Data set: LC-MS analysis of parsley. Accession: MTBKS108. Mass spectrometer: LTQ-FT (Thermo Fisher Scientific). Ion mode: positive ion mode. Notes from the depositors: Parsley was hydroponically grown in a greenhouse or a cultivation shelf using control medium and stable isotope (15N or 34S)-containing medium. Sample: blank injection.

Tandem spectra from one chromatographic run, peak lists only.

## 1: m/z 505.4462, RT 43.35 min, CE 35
| peak_mz | height |
| ----- | ----- |
| 242.1967 | 26 |
| 255.1422 | 73 |
| 313.2738 | 70 |
| 379.3030 | 31 |
| 389.1711 | 26 |
| 459.2110 | 86 |
| 462.2904 | 54 |
| 464.0214 | 34 |
| 473.8619 | 17 |
| 487.2785 | 100 |
| 488.2834 | 49 |

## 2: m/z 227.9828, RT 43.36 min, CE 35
| peak_mz | height |
| ----- | ----- |
| 186.9032 | 100 |
| 209.1301 | 8 |
| 210.0677 | 10 |
| 211.1512 | 3 |

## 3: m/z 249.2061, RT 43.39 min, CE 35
| peak_mz | height |
| ----- | ----- |
| 100.8530 | 4 |
| 114.9439 | 29 |
| 116.9320 | 7 |
| 173.0415 | 100 |
| 175.0239 | 4 |
| 193.1375 | 4 |
| 231.2237 | 10 |

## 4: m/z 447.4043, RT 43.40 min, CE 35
| peak_mz | height |
| ----- | ----- |
| 162.9278 | 15 |
| 196.9901 | 15 |
| 281.0624 | 15 |
| 296.3061 | 16 |
| 313.1101 | 100 |
| 340.2996 | 11 |
| 342.1485 | 16 |
| 361.2531 | 18 |
| 365.1974 | 15 |
| 372.7266 | 12 |
| 384.3041 | 12 |
| 387.3021 | 17 |
| 393.7042 | 11 |
| 402.1913 | 15 |
| 411.8389 | 30 |
| 419.1864 | 13 |
| 428.9875 | 46 |
| 430.8727 | 55 |

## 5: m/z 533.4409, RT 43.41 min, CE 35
| peak_mz | height |
| ----- | ----- |
| 175.0449 | 18 |
| 283.2518 | 27 |
| 339.2557 | 11 |
| 399.4800 | 13 |
| 432.3641 | 13 |
| 433.4077 | 23 |
| 492.0965 | 19 |
| 515.4589 | 100 |
| 516.2877 | 24 |
| 523.6971 | 12 |

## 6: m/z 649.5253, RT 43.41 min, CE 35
| peak_mz | height |
| ----- | ----- |
| 513.4540 | 50 |
| 600.4545 | 49 |
| 629.6968 | 100 |
| 631.5976 | 85 |

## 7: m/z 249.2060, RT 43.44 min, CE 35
| peak_mz | height |
| ----- | ----- |
| 100.9777 | 5 |
| 114.9387 | 40 |
| 117.0034 | 10 |
| 173.0125 | 100 |
| 175.0857 | 9 |
| 192.9511 | 4 |
| 203.1168 | 4 |
| 231.1254 | 22 |

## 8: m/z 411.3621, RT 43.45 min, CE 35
| peak_mz | height |
| ----- | ----- |
| 135.0737 | 12 |
| 148.9800 | 12 |
| 157.2030 | 18 |
| 160.8638 | 7 |
| 182.2218 | 8 |
| 183.0191 | 7 |
| 201.1234 | 32 |
| 239.2696 | 12 |
| 243.1328 | 12 |
| 271.2801 | 11 |
| 337.2515 | 8 |
| 351.1392 | 7 |
| 355.2239 | 8 |
| 370.7456 | 8 |
| 379.1298 | 23 |
| 388.8412 | 9 |
| 390.9219 | 22 |
| 393.3651 | 100 |

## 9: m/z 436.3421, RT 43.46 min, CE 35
| peak_mz | height |
| ----- | ----- |
| 280.0905 | 10 |
| 283.3149 | 16 |
| 312.9944 | 12 |
| 369.0128 | 7 |
| 391.2783 | 58 |
| 392.1109 | 100 |
| 395.9140 | 9 |
| 414.9292 | 20 |
| 416.4702 | 12 |
| 419.2367 | 47 |
| 420.1413 | 5 |
| 425.4473 | 8 |
| 427.7660 | 9 |
| 429.3640 | 7 |

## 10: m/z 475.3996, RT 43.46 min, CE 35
| peak_mz | height |
| ----- | ----- |
| 255.0175 | 27 |
| 422.0362 | 29 |
| 431.8869 | 24 |
| 434.0222 | 38 |
| 447.2093 | 35 |
| 452.2011 | 62 |
| 457.2063 | 100 |
| 459.9923 | 43 |
| 465.4546 | 24 |

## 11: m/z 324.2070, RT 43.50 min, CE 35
| peak_mz | height |
| ----- | ----- |
| 212.1259 | 3 |
| 268.1675 | 100 |

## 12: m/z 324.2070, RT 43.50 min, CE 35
| peak_mz | height |
| ----- | ----- |
| 212.1069 | 4 |
| 268.1597 | 100 |
| 269.1742 | 56 |
